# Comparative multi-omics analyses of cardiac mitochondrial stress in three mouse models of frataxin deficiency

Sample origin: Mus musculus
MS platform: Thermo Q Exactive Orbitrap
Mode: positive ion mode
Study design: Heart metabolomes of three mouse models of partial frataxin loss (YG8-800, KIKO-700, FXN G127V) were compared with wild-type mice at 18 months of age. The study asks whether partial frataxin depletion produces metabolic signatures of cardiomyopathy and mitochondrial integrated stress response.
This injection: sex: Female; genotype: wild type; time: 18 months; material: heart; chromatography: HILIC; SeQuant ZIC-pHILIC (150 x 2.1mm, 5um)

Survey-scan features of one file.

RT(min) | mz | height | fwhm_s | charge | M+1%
12.52 | 484.276 | 8.7e4 | 22 | - | -
12.52 | 188.055 | 7.7e4 | 10 | - | -
12.52 | 521.068 | 7.6e4 | 10 | - | -
12.52 | 469.050 | 4.7e4 | 12 | - | -
12.52 | 612.181 | 4.6e4 | 11 | - | -
12.52 | 798.065 | 4.6e4 | 7 | - | -
12.52 | 213.123 | 3.6e4 | 9 | - | -
12.52 | 147.091 | 3.5e4 | 9 | - | -
12.54 | 144.066 | 4.6e5 | 11 | - | -
12.54 | 168.066 | 2.4e5 | 10 | - | -
12.54 | 364.100 | 2.3e5 | 10 | - | -
12.54 | 490.074 | 2.0e5 | 9 | - | -
12.54 | 247.094 | 1.6e5 | 10 | - | -
12.54 | 706.066 | 9.6e4 | 7 | - | -
12.54 | 226.038 | 6.6e4 | 10 | - | -
12.54 | 248.087 | 6.3e4 | 16 | - | -
12.54 | 233.067 | 6.2e4 | 11 | - | -
12.54 | 344.085 | 5.2e4 | 7 | - | -
12.54 | 279.005 | 5.1e4 | 82 | - | -
12.54 | 333.086 | 4.5e4 | 31 | - | -
12.54 | 188.092 | 4.3e4 | 325 | - | -
12.54 | 243.074 | 4.3e4 | 14 | - | -
12.54 | 153.077 | 4.0e4 | 115 | - | -
12.54 | 127.061 | 3.5e4 | 55 | - | -
12.56 | 447.032 | 2.5e5 | 10 | - | -
12.56 | 146.980 | 2.0e5 | 44 | - | -
12.56 | 487.116 | 8.5e4 | 12 | - | -
12.56 | 178.072 | 7.9e4 | 15 | - | -
12.56 | 526.014 | 7.0e4 | 6 | - | -
12.56 | 350.074 | 5.8e4 | 19 | - | -
12.56 | 210.097 | 5.7e4 | 31 | - | -
12.56 | 469.070 | 5.2e4 | 7 | - | -
12.56 | 409.941 | 5.1e4 | 14 | - | -
12.56 | 334.090 | 5.1e4 | 10 | - | -
12.56 | 88.039 | 4.8e4 | 16 | - | -
12.56 | 300.983 | 4.0e4 | 17 | - | -
12.58 | 126.055 | 3.1e5 | 417 | - | -
12.58 | 221.077 | 1.1e5 | 13 | - | -
12.58 | 666.930 | 9.4e4 | 10 | - | -
12.58 | 231.026 | 8.2e4 | 10 | - | -
12.58 | 97.028 | 8.0e4 | 16 | - | -
12.58 | 507.918 | 6.1e4 | 14 | - | -
12.58 | 372.040 | 5.8e4 | 13 | - | -
12.58 | 464.081 | 4.7e4 | 9 | - | -
12.58 | 199.108 | 4.5e4 | 98 | - | -
12.58 | 213.988 | 4.3e4 | 10 | - | -
12.58 | 136.067 | 4.2e4 | 50 | - | -
12.58 | 186.053 | 4.0e4 | 7 | - | -
12.58 | 124.052 | 3.9e4 | 17 | - | -
12.58 | 127.039 | 3.9e4 | 30 | - | -
12.58 | 768.123 | 3.8e4 | 10 | - | -
12.60 | 140.011 | 4.9e5 | 16 | - | -
12.60 | 191.066 | 4.9e5 | 12 | 1 | 7
12.60 | 144.982 | 4.2e5 | 46 | - | -
12.60 | 202.107 | 2.9e5 | 12 | - | -
12.60 | 260.011 | 7.5e4 | 121 | - | -
12.60 | 248.053 | 7.1e4 | 13 | - | -
12.60 | 401.061 | 6.6e4 | 11 | - | -
12.60 | 235.129 | 3.7e4 | 9 | - | -
12.62 | 239.139 | 1.4e5 | 67 | - | -
12.62 | 247.048 | 9.5e4 | 36 | - | -
12.62 | 346.041 | 9.3e4 | 20 | - | -
12.62 | 133.076 | 5.8e4 | 158 | - | -
12.62 | 227.100 | 5.7e4 | 15 | - | -
12.62 | 212.032 | 4.7e4 | 7 | - | -
12.64 | 98.984 | 2.5e5 | 16 | - | -
12.64 | 116.011 | 1.8e5 | 16 | - | -
12.64 | 400.901 | 8.6e4 | 14 | - | -
12.64 | 353.921 | 8.0e4 | 17 | - | -
12.64 | 253.008 | 6.3e4 | 17 | - | -
12.64 | 123.044 | 6.0e4 | 14 | - | -
12.64 | 196.097 | 4.3e4 | 314 | - | -
12.64 | 613.159 | 4.2e4 | 19 | - | -
12.64 | 116.034 | 4.1e4 | 12 | - | -
12.64 | 218.077 | 4.0e4 | 7 | - | -
12.64 | 220.081 | 3.7e4 | 17 | - | -
12.64 | 136.058 | 3.7e4 | 39 | - | -
12.66 | 196.961 | 1.7e5 | 15 | - | -
12.66 | 430.862 | 1.7e5 | 38 | - | -
12.66 | 146.027 | 1.2e5 | 16 | - | -
12.66 | 142.086 | 1.0e5 | 99 | - | -
12.66 | 218.984 | 9.5e4 | 125 | - | -
12.66 | 392.915 | 8.2e4 | 12 | - | -
12.66 | 213.016 | 7.7e4 | 14 | - | -
12.66 | 180.087 | 7.2e4 | 26 | - | -
12.66 | 306.093 | 5.2e4 | 29 | - | -
12.66 | 319.161 | 3.6e4 | 6 | - | -
12.66 | 123.060 | 3.5e4 | 31 | - | -
12.68 | 438.842 | 2.8e5 | 19 | - | -
12.68 | 433.887 | 2.8e5 | 15 | - | -
12.68 | 336.894 | 2.3e5 | 15 | - | -
12.68 | 260.053 | 1.8e5 | 17 | - | -
12.68 | 414.884 | 1.3e5 | 40 | - | -
12.68 | 357.934 | 7.1e4 | 45 | - | -
12.68 | 276.108 | 6.4e4 | 20 | - | -
12.68 | 294.938 | 6.2e4 | 14 | - | -
12.68 | 323.078 | 4.5e4 | 16 | - | -
12.68 | 340.081 | 4.3e4 | 43 | - | -
12.70 | 122.077 | 5.9e4 | 7 | - | -
12.70 | 224.032 | 4.4e4 | 10 | - | -
12.72 | 460.824 | 7.1e4 | 20 | - | -
12.72 | 259.092 | 3.7e4 | 6 | - | -
12.72 | 192.102 | 3.6e4 | 49 | - | -
12.74 | 263.053 | 2.0e5 | 14 | - | -
12.74 | 148.080 | 9.0e4 | 21 | - | -
12.74 | 122.077 | 7.1e4 | 49 | - | -
12.74 | 242.042 | 6.7e4 | 16 | - | -
12.74 | 151.050 | 4.1e4 | 17 | - | -
12.74 | 470.144 | 4.0e4 | 9 | - | -
12.74 | 120.966 | 3.5e4 | 21 | - | -
12.77 | 414.897 | 4.0e4 | 21 | - | -
12.79 | 373.911 | 1.6e5 | 46 | - | -
12.79 | 207.005 | 1.0e5 | 15 | - | -
12.79 | 285.034 | 6.6e4 | 12 | - | -
12.79 | 206.066 | 6.3e4 | 17 | - | -
12.79 | 218.943 | 4.8e4 | 22 | - | -
12.79 | 183.113 | 4.0e4 | 123 | - | -
12.81 | 416.873 | 3.0e5 | 32 | - | -
12.81 | 109.028 | 2.0e5 | 15 | - | -
12.81 | 195.003 | 9.3e4 | 40 | - | -
12.81 | 225.016 | 8.6e4 | 21 | - | -
12.81 | 528.839 | 6.6e4 | 26 | - | -
12.81 | 358.876 | 5.2e4 | 38 | - | -
12.81 | 402.056 | 4.3e4 | 8 | - | -
12.81 | 136.067 | 3.6e4 | 18 | - | -
12.83 | 284.022 | 6.9e4 | 18 | - | -
12.85 | 262.140 | 2.4e5 | 13 | - | -
12.85 | 123.052 | 3.8e4 | 16 | - | -
12.85 | 313.112 | 3.8e4 | 9 | - | -
12.87 | 278.063 | 3.8e5 | 24 | - | -
12.87 | 305.001 | 6.4e4 | 19 | - | -
12.89 | 279.159 | 6.9e4 | 350 | - | -
12.89 | 521.067 | 4.5e4 | 10 | - | -
12.89 | 191.103 | 3.9e4 | 8 | - | -
12.89 | 298.993 | 3.8e4 | 11 | - | -
12.91 | 290.146 | 8.2e4 | 14 | - | -
12.91 | 402.978 | 6.6e4 | 16 | - | -
12.91 | 266.160 | 5.1e4 | 48 | - | -
12.91 | 543.049 | 3.6e4 | 8 | - | -
12.93 | 322.090 | 4.8e4 | 8 | - | -
12.93 | 494.938 | 3.7e4 | 9 | - | -
12.95 | 631.150 | 1.7e5 | 13 | 1 | 25
12.95 | 266.042 | 3.6e4 | 8 | - | -
12.98 | 219.005 | 7.8e4 | 14 | - | -
12.98 | 237.016 | 3.5e4 | 9 | - | -
13.00 | 273.037 | 1.0e5 | 14 | - | -
13.00 | 313.029 | 7.5e4 | 15 | - | -
13.02 | 166.050 | 1.5e5 | 73 | - | -
13.02 | 221.149 | 8.2e4 | 18 | - | -
13.02 | 151.626 | 6.9e4 | 5 | - | -
13.04 | 330.073 | 7.7e4 | 33 | - | -
13.04 | 132.082 | 3.7e4 | 40 | - | -
13.04 | 123.060 | 3.6e4 | 20 | - | -
13.06 | 438.855 | 8.5e4 | 28 | - | -
13.06 | 370.052 | 7.9e4 | 37 | - | -
13.10 | 243.074 | 8.9e4 | 35 | - | -
13.12 | 119.090 | 1.4e5 | 365 | - | -
13.12 | 240.925 | 1.2e5 | 34 | - | -
13.12 | 310.113 | 1.2e5 | 19 | - | -
13.12 | 183.975 | 1.1e5 | 33 | - | -
13.12 | 427.095 | 7.8e4 | 16 | - | -
13.12 | 460.837 | 7.4e4 | 18 | - | -
13.12 | 164.930 | 4.8e4 | 20 | - | -
13.12 | 338.902 | 3.9e4 | 29 | - | -
13.12 | 380.858 | 3.7e4 | 13 | - | -
13.12 | 193.002 | 3.7e4 | 16 | - | -
13.15 | 142.948 | 2.6e5 | 37 | - | -
13.15 | 262.907 | 1.2e5 | 23 | - | -
13.15 | 452.844 | 5.7e4 | 37 | - | -
13.15 | 132.072 | 4.4e4 | 61 | - | -
13.15 | 360.140 | 4.2e4 | 18 | - | -
13.15 | 360.884 | 3.9e4 | 16 | - | -
13.15 | 173.092 | 3.7e4 | 289 | - | -
13.15 | 178.035 | 3.7e4 | 52 | - | -
13.17 | 688.138 | 7.5e4 | 15 | - | -
13.17 | 229.046 | 5.2e4 | 9 | - | -
13.17 | 395.893 | 4.6e4 | 24 | - | -
13.17 | 123.051 | 4.0e4 | 79 | - | -
13.17 | 300.984 | 4.0e4 | 24 | - | -
13.19 | 316.961 | 9.5e4 | 53 | - | -
13.19 | 416.373 | 5.6e4 | 219 | - | -
13.19 | 173.071 | 4.4e4 | 135 | - | -
13.19 | 182.092 | 4.0e4 | 279 | - | -
13.19 | 452.918 | 4.0e4 | 8 | - | -
13.19 | 124.051 | 3.7e4 | 57 | - | -
13.19 | 275.934 | 3.6e4 | 20 | - | -
13.19 | 354.940 | 3.6e4 | 11 | - | -
13.21 | 194.102 | 1.9e5 | 43 | - | -
13.21 | 160.076 | 1.3e5 | 106 | - | -
13.21 | 316.985 | 3.6e4 | 15 | - | -
13.23 | 214.029 | 7.0e4 | 15 | - | -
13.23 | 311.979 | 6.7e4 | 15 | - | -
13.23 | 255.029 | 6.2e4 | 14 | - | -
13.23 | 122.078 | 6.0e4 | 30 | - | -
13.23 | 390.985 | 4.4e4 | 9 | - | -
13.23 | 204.148 | 4.3e4 | 16 | - | -
13.23 | 260.034 | 4.3e4 | 11 | - | -
13.25 | 293.008 | 5.0e4 | 10 | - | -
13.27 | 506.006 | 5.8e4 | 15 | - | -
13.27 | 197.092 | 4.3e4 | 330 | - | -
13.27 | 247.094 | 3.7e4 | 13 | - | -
13.29 | 190.107 | 3.2e5 | 213 | - | -
13.29 | 204.154 | 2.5e5 | 20 | - | -
13.29 | 192.134 | 7.6e4 | 71 | - | -
13.29 | 188.115 | 7.0e4 | 10 | - | -
13.29 | 190.098 | 6.9e4 | 75 | - | -
13.29 | 122.077 | 6.7e4 | 80 | - | -
13.29 | 178.993 | 5.8e4 | 15 | - | -
13.29 | 145.134 | 5.2e4 | 301 | - | -
13.29 | 375.224 | 5.1e4 | 14 | - | -
13.29 | 164.092 | 4.1e4 | 211 | - | -
13.29 | 123.078 | 3.5e4 | 14 | - | -
13.31 | 147.113 | 3.4e5 | 19 | - | -
13.31 | 103.087 | 1.4e5 | 293 | - | -
13.31 | 177.102 | 7.2e4 | 103 | - | -
13.31 | 172.116 | 6.3e4 | 316 | - | -
13.31 | 366.096 | 6.1e4 | 14 | - | -
13.31 | 749.105 | 4.7e4 | 10 | - | -
13.31 | 155.045 | 4.3e4 | 320 | - | -
13.31 | 159.100 | 4.0e4 | 266 | - | -
13.31 | 132.081 | 3.8e4 | 40 | - | -
13.33 | 727.123 | 1.4e5 | 11 | - | -
13.33 | 617.101 | 1.1e5 | 20 | - | -
13.33 | 113.060 | 3.7e4 | 28 | - | -
13.35 | 930.120 | 6.1e4 | 11 | - | -
13.35 | 611.026 | 4.5e4 | 16 | - | -
13.37 | 849.075 | 3.9e4 | 9 | - | -
13.40 | 422.036 | 4.4e5 | 20 | 1 | 12
13.40 | 589.044 | 2.0e5 | 19 | 1 | 19
13.40 | 624.095 | 1.9e5 | 11 | 1 | 20
13.40 | 646.077 | 1.0e5 | 11 | - | -
13.40 | 284.053 | 7.9e4 | 13 | - | -
13.40 | 266.042 | 5.8e4 | 11 | - | -
13.40 | 284.022 | 5.5e4 | 15 | - | -
13.40 | 567.062 | 5.0e4 | 13 | - | -
13.40 | 296.207 | 4.0e4 | 177 | - | -
13.40 | 147.092 | 3.9e4 | 61 | - | -
13.42 | 521.067 | 1.6e5 | 13 | - | -
13.42 | 207.005 | 1.5e5 | 14 | - | -
13.42 | 538.083 | 1.1e5 | 15 | - | -
13.42 | 665.039 | 7.4e4 | 15 | - | -
13.42 | 258.110 | 5.7e4 | 34 | - | -
13.42 | 195.032 | 5.2e4 | 244 | - | -
13.44 | 127.039 | 3.9e5 | 16 | 1 | 8
13.44 | 98.984 | 9.2e4 | 19 | - | -
13.44 | 543.049 | 8.4e4 | 13 | - | -
13.44 | 827.092 | 3.8e4 | 8 | - | -
13.44 | 123.060 | 3.6e4 | 13 | - | -
13.46 | 402.978 | 8.7e4 | 18 | - | -
13.46 | 359.085 | 8.2e4 | 19 | - | -
13.46 | 389.095 | 4.7e4 | 13 | - | -
13.48 | 260.053 | 5.7e4 | 15 | - | -
13.48 | 309.166 | 4.3e4 | 32 | - | -
13.50 | 305.001 | 9.2e4 | 16 | - | -
13.50 | 351.069 | 3.9e4 | 9 | - | -
13.50 | 263.028 | 3.6e4 | 23 | - | -
13.50 | 253.179 | 3.6e4 | 52 | - | -
13.52 | 369.250 | 4.6e5 | 25 | 1 | 20
13.52 | 554.122 | 6.0e4 | 14 | - | -
13.52 | 333.058 | 5.6e4 | 14 | - | -
13.52 | 247.094 | 3.7e4 | 13 | - | -
13.54 | 744.083 | 3.2e5 | 14 | 1 | 27
13.57 | 277.103 | 4.9e4 | 15 | - | -
13.57 | 426.991 | 4.7e4 | 24 | - | -
13.57 | 170.118 | 4.6e4 | 243 | - | -
13.59 | 214.647 | 5.2e4 | 15 | - | -
13.59 | 297.916 | 3.8e4 | 17 | - | -
13.61 | 529.987 | 2.1e5 | 18 | - | -
13.61 | 566.078 | 7.4e4 | 14 | - | -
13.61 | 219.195 | 3.8e4 | 294 | - | -
13.61 | 611.185 | 3.7e4 | 130 | - | -
13.63 | 570.999 | 1.1e5 | 32 | - | -
13.63 | 370.052 | 3.8e4 | 18 | - | -
13.65 | 255.097 | 3.9e5 | 45 | 1 | 14
13.65 | 185.129 | 1.7e5 | 19 | - | -
13.65 | 209.128 | 7.4e4 | 25 | - | -
13.65 | 525.030 | 7.1e4 | 27 | - | -
13.65 | 188.128 | 6.1e4 | 345 | - | -
13.65 | 164.930 | 4.4e4 | 17 | - | -
13.65 | 341.085 | 4.3e4 | 18 | - | -
13.65 | 228.171 | 4.1e4 | 17 | - | -
13.65 | 320.109 | 4.0e4 | 9 | - | -
13.65 | 136.058 | 3.6e4 | 14 | - | -
13.67 | 291.702 | 2.3e5 | 77 | - | -
13.69 | 362.063 | 6.4e4 | 14 | - | -
13.71 | 189.150 | 5.9e4 | 18 | - | -
13.74 | 340.081 | 4.4e5 | 19 | - | -
13.74 | 288.048 | 7.8e4 | 23 | - | -
13.74 | 252.992 | 5.1e4 | 13 | - | -
13.76 | 101.060 | 4.6e4 | 323 | - | -
13.78 | 263.087 | 1.5e5 | 14 | - | -
13.78 | 175.119 | 6.0e4 | 29 | - | -
13.78 | 199.169 | 3.9e4 | 14 | - | -
13.78 | 330.008 | 3.6e4 | 38 | - | -
13.80 | 191.164 | 1.3e5 | 234 | - | -
13.80 | 657.123 | 1.1e5 | 22 | - | -
13.80 | 189.151 | 1.0e5 | 18 | - | -
13.80 | 186.185 | 8.7e4 | 376 | - | -
13.80 | 304.248 | 4.0e4 | 71 | - | -
13.80 | 290.098 | 3.9e4 | 18 | - | -
13.82 | 189.156 | 2.0e5 | 19 | - | -
13.82 | 189.169 | 8.4e4 | 11 | - | -
13.82 | 613.117 | 4.0e4 | 11 | - | -
13.82 | 332.149 | 3.6e4 | 15 | - | -
13.84 | 298.187 | 4.0e5 | 15 | 1 | 15
13.84 | 189.153 | 1.1e5 | 13 | - | -
13.84 | 215.223 | 9.8e4 | 19 | - | -
13.84 | 637.116 | 9.7e4 | 18 | - | -
13.84 | 651.106 | 8.3e4 | 18 | - | -
13.84 | 749.083 | 6.4e4 | 20 | - | -
13.84 | 122.086 | 5.1e4 | 36 | - | -
13.84 | 148.080 | 4.0e4 | 10 | - | -
13.84 | 159.169 | 4.0e4 | 20 | - | -
13.84 | 404.025 | 3.8e4 | 24 | - | -
13.86 | 205.155 | 1.7e5 | 16 | - | -
13.86 | 180.087 | 1.7e5 | 42 | - | -
13.86 | 144.138 | 9.8e4 | 34 | - | -
13.86 | 735.094 | 6.8e4 | 22 | - | -
13.86 | 484.117 | 3.9e4 | 6 | - | -
13.88 | 227.223 | 3.4e5 | 90 | 1 | 14
13.88 | 249.072 | 1.1e5 | 14 | - | -
13.88 | 190.157 | 8.5e4 | 18 | - | -
13.88 | 223.058 | 6.8e4 | 249 | - | -
13.88 | 221.138 | 5.9e4 | 356 | - | -
13.88 | 76.076 | 5.5e4 | 321 | - | -
13.88 | 326.254 | 4.0e4 | 293 | - | -
13.88 | 238.107 | 3.7e4 | 8 | - | -
13.90 | 158.165 | 4.4e5 | 22 | - | -
13.90 | 307.083 | 4.0e5 | 13 | 2 | 22
13.90 | 292.204 | 8.6e4 | 11 | - | -
13.90 | 157.170 | 7.8e4 | 54 | - | -
13.90 | 101.107 | 3.8e4 | 60 | - | -
13.90 | 268.212 | 3.6e4 | 9 | - | -
13.90 | 126.074 | 3.6e4 | 61 | - | -
13.92 | 175.144 | 3.5e5 | 15 | 1 | 10
13.92 | 189.169 | 6.1e4 | 15 | - | -
13.92 | 146.165 | 5.9e4 | 20 | - | -
13.92 | 192.050 | 5.7e4 | 13 | - | -
13.92 | 170.092 | 4.0e4 | 40 | - | -
13.95 | 140.045 | 4.0e4 | 293 | - | -
14.01 | 556.138 | 9.0e4 | 14 | - | -
14.03 | 604.105 | 6.5e4 | 13 | - | -
14.05 | 240.925 | 4.7e4 | 26 | - | -
14.07 | 262.907 | 7.1e4 | 27 | - | -
14.07 | 279.005 | 5.0e4 | 33 | - | -
14.07 | 370.052 | 4.1e4 | 24 | - | -
14.07 | 450.019 | 4.1e4 | 58 | - | -
14.10 | 238.038 | 7.6e4 | 14 | - | -
14.10 | 277.103 | 5.6e4 | 13 | - | -
14.12 | 142.948 | 2.2e5 | 32 | - | -
14.16 | 333.169 | 1.0e5 | 74 | - | -
14.16 | 590.090 | 1.0e5 | 14 | - | -
14.16 | 288.228 | 7.0e4 | 19 | - | -
14.20 | 150.058 | 3.5e4 | 104 | - | -
14.22 | 689.065 | 1.9e5 | 18 | 1 | 23
14.22 | 663.142 | 4.2e4 | 13 | - | -
14.22 | 711.048 | 3.9e4 | 14 | - | -
14.22 | 74.119 | 3.7e4 | 12 | - | -
14.22 | 161.092 | 3.7e4 | 221 | - | -
14.22 | 263.028 | 3.5e4 | 30 | - | -
14.25 | 263.087 | 1.1e5 | 13 | - | -
14.25 | 183.975 | 7.5e4 | 30 | - | -
14.25 | 196.154 | 3.7e4 | 198 | - | -
14.27 | 123.052 | 3.8e4 | 5 | - | -
14.29 | 242.161 | 8.3e4 | 22 | - | -
14.29 | 203.139 | 5.4e4 | 13 | - | -
14.29 | 297.916 | 4.6e4 | 26 | - | -
14.31 | 134.045 | 1.7e5 | 22 | - | -
14.31 | 164.930 | 7.0e4 | 28 | - | -
14.31 | 213.121 | 4.5e4 | 15 | - | -
14.33 | 313.064 | 3.2e5 | 14 | 1 | 13
14.33 | 123.051 | 3.9e4 | 215 | - | -
14.33 | 335.046 | 3.8e4 | 9 | - | -
14.35 | 397.102 | 6.9e4 | 15 | - | -
14.35 | 259.961 | 5.6e4 | 30 | - | -
14.37 | 271.054 | 4.7e4 | 13 | - | -
14.40 | 336.140 | 3.9e4 | 14 | - | -
14.42 | 249.072 | 2.6e5 | 15 | - | -
14.42 | 145.097 | 7.1e4 | 356 | - | -
14.42 | 222.000 | 3.5e4 | 28 | - | -
14.44 | 537.099 | 4.1e4 | 17 | - | -
14.46 | 746.098 | 2.7e5 | 18 | 1 | 27
14.48 | 768.080 | 5.3e4 | 17 | - | -
14.50 | 368.041 | 5.2e5 | 14 | 1 | 9
14.50 | 347.229 | 5.1e4 | 28 | - | -
14.52 | 390.023 | 1.1e5 | 15 | - | -
14.55 | 183.965 | 1.3e5 | 19 | - | -
14.55 | 262.888 | 7.7e4 | 17 | - | -
14.55 | 385.068 | 6.5e4 | 17 | - | -
14.55 | 137.983 | 5.9e4 | 13 | - | -
14.57 | 142.939 | 1.6e5 | 19 | - | -
14.57 | 133.028 | 4.0e4 | 10 | - | -
14.57 | 257.932 | 3.7e4 | 13 | - | -
14.59 | 355.057 | 1.2e5 | 14 | - | -
14.59 | 356.076 | 7.0e4 | 24 | - | -
14.61 | 360.012 | 2.5e5 | 18 | - | -
14.61 | 606.084 | 1.3e5 | 17 | - | -
14.61 | 316.952 | 5.1e4 | 18 | - | -
14.61 | 178.035 | 4.2e4 | 152 | - | -
14.61 | 479.961 | 3.7e4 | 9 | - | -
